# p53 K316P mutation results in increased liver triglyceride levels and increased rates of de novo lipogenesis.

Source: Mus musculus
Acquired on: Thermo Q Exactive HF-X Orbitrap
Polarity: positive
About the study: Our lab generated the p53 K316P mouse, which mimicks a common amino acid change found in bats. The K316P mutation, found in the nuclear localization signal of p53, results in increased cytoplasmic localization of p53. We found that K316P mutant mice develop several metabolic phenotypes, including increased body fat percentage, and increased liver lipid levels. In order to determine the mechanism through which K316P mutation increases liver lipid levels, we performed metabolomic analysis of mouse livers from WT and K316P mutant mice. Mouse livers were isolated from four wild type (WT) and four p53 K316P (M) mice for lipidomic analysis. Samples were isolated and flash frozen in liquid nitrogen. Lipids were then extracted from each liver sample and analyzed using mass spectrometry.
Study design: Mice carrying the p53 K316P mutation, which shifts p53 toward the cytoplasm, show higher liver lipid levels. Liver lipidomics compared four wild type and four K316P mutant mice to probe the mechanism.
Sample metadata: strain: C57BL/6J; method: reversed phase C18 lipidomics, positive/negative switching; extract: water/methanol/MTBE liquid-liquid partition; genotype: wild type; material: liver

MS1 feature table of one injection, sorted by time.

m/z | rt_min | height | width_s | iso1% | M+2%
700.314 | 5.02 | 4.2e5 | 15 | - | -
473.372 | 5.04 | 4.2e6 | 15 | 28 | 5
637.306 | 5.04 | 3.5e6 | 21 | 34 | 9
418.329 | 5.04 | 1.3e6 | 25 | 32 | -
654.332 | 5.04 | 5.7e5 | 18 | 33 | -
451.390 | 5.06 | 7.4e5 | 17 | 39 | -
386.326 | 5.06 | 4.7e5 | 14 | - | -
487.388 | 5.30 | 4.3e5 | 16 | 36 | -
462.393 | 5.32 | 4.3e5 | 15 | 30 | -
310.311 | 5.37 | 7.3e5 | 15 | 26 | -
645.463 | 5.37 | 5.4e5 | 52 | - | -
296.295 | 5.39 | 1.9e6 | 18 | - | -
510.393 | 5.40 | 1.4e6 | 12 | 28 | -
538.387 | 5.44 | 7.3e6 | 15 | 29 | 5
678.472 | 5.50 | 3.9e5 | 20 | 41 | -
635.486 | 5.52 | 5.8e5 | 48 | - | -
747.534 | 5.52 | 3.9e5 | 46 | 82 | -
725.521 | 5.55 | 4.3e5 | 37 | 80 | -
565.405 | 5.57 | 4.8e5 | 15 | 32 | -
667.480 | 5.57 | 3.9e5 | 122 | - | -
703.509 | 5.62 | 4.6e5 | 47 | 53 | -
432.384 | 5.70 | 9.6e5 | 15 | 26 | -
681.997 | 5.70 | 3.9e5 | 43 | - | -
489.313 | 5.72 | 4.8e5 | 12 | - | -
659.483 | 5.74 | 5.1e5 | 46 | - | -
456.405 | 5.76 | 4.0e6 | 12 | 31 | 12
632.464 | 5.76 | 9.2e5 | 32 | 38 | -
637.468 | 5.76 | 5.2e5 | 50 | 77 | -
482.421 | 5.77 | 3.6e6 | 12 | 31 | 5
722.552 | 5.82 | 4.2e5 | 46 | - | -
693.531 | 5.82 | 3.9e5 | 41 | 82 | -
634.480 | 5.84 | 1.0e6 | 35 | - | -
638.547 | 5.84 | 4.5e5 | 12 | - | -
618.505 | 5.86 | 9.1e6 | 34 | 43 | 8
616.490 | 5.86 | 8.1e6 | 32 | 40 | -
594.510 | 5.86 | 1.0e6 | 21 | 37 | -
833.541 | 5.86 | 5.0e5 | 7 | - | -
640.561 | 5.86 | 4.6e5 | 9 | 33 | -
560.504 | 5.88 | 5.1e6 | 12 | 44 | 9
250.178 | 5.88 | 9.1e5 | 124 | - | -
266.173 | 5.88 | 5.6e5 | 23 | - | -
531.258 | 5.88 | 4.5e5 | 19 | - | -
432.345 | 5.90 | 1.2e6 | 15 | 30 | -
576.499 | 5.94 | 4.0e6 | 19 | 32 | -
401.342 | 5.94 | 1.5e6 | 11 | 32 | -
228.196 | 5.94 | 5.7e5 | 191 | - | -
383.331 | 5.94 | 5.4e5 | 14 | 32 | -
1169.855 | 5.94 | 4.4e5 | 25 | - | -
312.362 | 5.97 | 1.8e6 | 16 | 20 | -
790.558 | 5.97 | 1.2e6 | 24 | 78 | 30
681.495 | 5.97 | 6.0e5 | 74 | - | -
817.546 | 5.97 | 4.9e5 | 13 | - | -
1520.973 | 5.97 | 4.7e5 | 6 | - | -
748.036 | 5.97 | 4.6e5 | 50 | 62 | -
437.194 | 5.97 | 4.6e5 | 20 | - | -
567.583 | 5.99 | 7.2e6 | 11 | 39 | 10
325.321 | 5.99 | 2.0e6 | 11 | 25 | -
290.303 | 5.99 | 1.3e6 | 11 | 17 | -
306.277 | 5.99 | 8.7e5 | 11 | 26 | -
331.330 | 5.99 | 8.1e5 | 11 | - | -
788.545 | 5.99 | 7.8e5 | 31 | - | -
1124.826 | 5.99 | 6.7e5 | 40 | - | -
332.293 | 5.99 | 5.3e5 | 11 | - | -
876.664 | 5.99 | 5.2e5 | 134 | - | -
575.284 | 5.99 | 4.5e5 | 18 | - | -
838.560 | 5.99 | 4.2e5 | 33 | 69 | -
619.311 | 5.99 | 4.1e5 | 19 | - | -
752.075 | 5.99 | 3.8e5 | 38 | - | -
593.599 | 6.02 | 1.8e6 | 10 | 46 | 10
344.352 | 6.02 | 1.5e6 | 11 | 20 | -
964.714 | 6.02 | 6.2e5 | 158 | - | -
920.688 | 6.02 | 5.6e5 | 119 | - | -
425.247 | 6.02 | 4.1e5 | 7 | - | -
1521.152 | 6.02 | 3.9e5 | 12 | - | -
1080.798 | 6.04 | 7.4e5 | 52 | 68 | -
725.521 | 6.04 | 6.1e5 | 56 | 77 | -
310.311 | 6.07 | 8.6e6 | 12 | 22 | 2
637.469 | 6.07 | 7.1e5 | 74 | - | -
316.319 | 6.07 | 6.9e5 | 11 | 24 | -
787.618 | 6.07 | 5.7e5 | 33 | - | -
747.534 | 6.07 | 4.8e5 | 49 | - | -
744.584 | 6.07 | 4.7e5 | 151 | 44 | -
659.984 | 6.07 | 4.3e5 | 59 | - | -
342.373 | 6.09 | 1.3e6 | 12 | 24 | -
619.614 | 6.09 | 5.8e5 | 8 | 37 | -
293.284 | 6.09 | 5.7e5 | 11 | - | -
1037.777 | 6.09 | 4.3e5 | 44 | - | -
478.389 | 6.11 | 4.5e5 | 11 | 39 | -
552.403 | 6.13 | 1.8e7 | 12 | 33 | 7
413.267 | 6.13 | 1.2e7 | 12 | 26 | 4
391.285 | 6.13 | 1.9e6 | 14 | 28 | -
429.241 | 6.13 | 1.3e6 | 11 | 28 | -
578.419 | 6.13 | 1.1e6 | 14 | 50 | -
574.385 | 6.13 | 1.1e6 | 11 | 44 | -
704.010 | 6.13 | 5.9e5 | 85 | - | -
454.293 | 6.13 | 5.7e5 | 11 | - | -
751.573 | 6.13 | 4.5e5 | 39 | - | -
492.405 | 6.13 | 4.2e5 | 12 | 35 | -
615.457 | 6.22 | 4.7e5 | 74 | 36 | -
621.311 | 6.25 | 1.1e7 | 12 | 35 | 8
643.293 | 6.25 | 4.4e6 | 12 | 37 | 7
722.432 | 6.25 | 3.4e6 | 12 | 46 | 12
708.416 | 6.25 | 2.9e6 | 12 | 44 | 11
659.267 | 6.25 | 1.5e6 | 12 | 37 | 10
565.249 | 6.25 | 1.4e6 | 12 | 34 | -
681.367 | 6.25 | 1.2e6 | 12 | 39 | -
684.320 | 6.25 | 9.8e5 | 12 | 39 | -
665.349 | 6.25 | 6.1e5 | 12 | 25 | -
681.997 | 6.25 | 5.8e5 | 52 | - | -
509.186 | 6.25 | 4.6e5 | 12 | - | -
638.338 | 6.27 | 6.1e5 | 12 | 35 | -
312.326 | 6.27 | 5.5e5 | 12 | - | -
703.509 | 6.29 | 7.1e5 | 58 | - | -
549.415 | 6.31 | 4.1e5 | 59 | 49 | -
597.497 | 6.33 | 5.4e5 | 36 | - | -
659.482 | 6.35 | 6.5e5 | 74 | - | -
789.548 | 6.35 | 3.9e5 | 31 | - | -
336.326 | 6.37 | 9.1e5 | 13 | 24 | -
298.311 | 6.37 | 5.3e5 | 19 | 24 | -
593.443 | 6.37 | 4.8e5 | 72 | 68 | -
637.971 | 6.37 | 4.8e5 | 67 | - | -
618.529 | 6.44 | 1.9e6 | 16 | 25 | -
633.496 | 6.44 | 5.5e5 | 16 | 36 | -
814.559 | 6.44 | 5.1e5 | 41 | 49 | -
446.361 | 6.46 | 1.4e6 | 24 | 27 | -
393.297 | 6.53 | 3.9e5 | 61 | - | -
992.747 | 6.60 | 7.8e5 | 75 | - | -
480.278 | 6.60 | 7.4e5 | 9 | 28 | -
462.268 | 6.60 | 4.6e5 | 9 | 33 | -
473.319 | 6.62 | 7.3e5 | 10 | 30 | -
352.358 | 6.64 | 2.1e6 | 10 | 28 | -
939.596 | 6.66 | 4.0e5 | 10 | 53 | -
955.570 | 6.68 | 5.7e5 | 13 | 73 | 27
934.638 | 6.68 | 4.5e5 | 13 | 70 | -
1036.773 | 6.72 | 6.7e5 | 100 | - | -
538.424 | 6.76 | 7.3e5 | 11 | 36 | -
948.720 | 6.76 | 7.2e5 | 94 | - | -
1125.829 | 6.76 | 3.9e5 | 59 | - | -
838.477 | 6.79 | 1.8e6 | 11 | 55 | 22
822.503 | 6.79 | 1.1e6 | 11 | 52 | 12
949.723 | 6.84 | 4.2e5 | 62 | - | -
816.641 | 6.91 | 6.4e5 | 73 | - | -
905.697 | 6.91 | 5.5e5 | 92 | - | -
460.415 | 6.93 | 2.4e6 | 11 | 33 | -
772.615 | 6.95 | 5.7e5 | 128 | 48 | -
820.549 | 6.97 | 9.5e5 | 13 | 54 | -
904.694 | 6.97 | 9.0e5 | 193 | - | -
860.667 | 6.97 | 7.8e5 | 61 | 52 | -
728.589 | 6.97 | 5.2e5 | 89 | 34 | -
368.425 | 7.00 | 1.8e7 | 137 | 28 | 4
822.482 | 7.00 | 1.5e7 | 10 | 53 | 19
219.174 | 7.00 | 7.6e6 | 10 | 16 | -
801.552 | 7.00 | 7.4e6 | 10 | 58 | 16
806.508 | 7.00 | 2.4e6 | 10 | 54 | 17
203.143 | 7.00 | 1.2e6 | 10 | 17 | -
828.563 | 7.00 | 1.1e6 | 9 | 47 | -
510.453 | 7.00 | 7.4e5 | 9 | 32 | -
784.526 | 7.00 | 5.0e5 | 9 | 54 | -
684.563 | 7.00 | 3.9e5 | 97 | - | -
411.345 | 7.02 | 4.7e5 | 10 | - | -
484.436 | 7.04 | 1.7e6 | 12 | 37 | -
772.654 | 7.04 | 4.7e5 | 12 | 45 | -
506.457 | 7.04 | 3.8e5 | 19 | - | -
460.376 | 7.06 | 1.0e6 | 22 | - | -
546.450 | 7.06 | 9.0e5 | 17 | 41 | -
354.409 | 7.08 | 2.6e6 | 12 | 27 | -
756.554 | 7.11 | 1.8e6 | 13 | 48 | -
775.568 | 7.11 | 1.2e6 | 23 | - | -
758.570 | 7.18 | 1.3e7 | 5 | 47 | 27
782.569 | 7.18 | 8.0e6 | 5 | 51 | -
874.786 | 7.18 | 7.4e6 | 5 | - | -
872.771 | 7.18 | 7.1e6 | 5 | 59 | -
806.570 | 7.18 | 7.0e6 | 5 | 54 | -
601.520 | 7.18 | 4.6e6 | 5 | 39 | -
599.505 | 7.18 | 4.4e6 | 5 | 42 | -
786.601 | 7.18 | 4.3e6 | 5 | - | -
898.786 | 7.18 | 3.7e6 | 5 | 62 | -
896.771 | 7.18 | 3.1e6 | 5 | 60 | -
900.801 | 7.18 | 2.9e6 | 5 | 57 | -
772.549 | 7.18 | 2.2e6 | 11 | 54 | -
870.757 | 7.18 | 1.8e6 | 5 | 54 | -
920.770 | 7.18 | 1.6e6 | 5 | 74 | -
922.785 | 7.18 | 1.5e6 | 5 | 62 | -
573.489 | 7.18 | 1.2e6 | 5 | - | -
788.610 | 7.18 | 1.2e6 | 7 | - | -
627.535 | 7.18 | 1.1e6 | 5 | - | -
924.801 | 7.18 | 1.0e6 | 5 | 56 | -
894.755 | 7.18 | 9.7e5 | 5 | - | -
623.504 | 7.18 | 9.4e5 | 5 | - | -
846.755 | 7.18 | 9.2e5 | 5 | 64 | -
881.756 | 7.18 | 8.6e5 | 5 | 51 | -
800.579 | 7.18 | 8.6e5 | 43 | - | -
855.744 | 7.18 | 7.1e5 | 7 | 65 | -
625.518 | 7.18 | 6.1e5 | 7 | - | -
814.625 | 7.18 | 5.2e5 | 14 | - | -
893.700 | 7.18 | 4.7e5 | 8 | - | -
605.550 | 7.18 | 4.5e5 | 5 | - | -
895.714 | 7.18 | 4.3e5 | 11 | - | -
340.394 | 7.22 | 5.3e6 | 14 | 24 | 3
796.548 | 7.22 | 1.3e6 | 20 | 47 | -
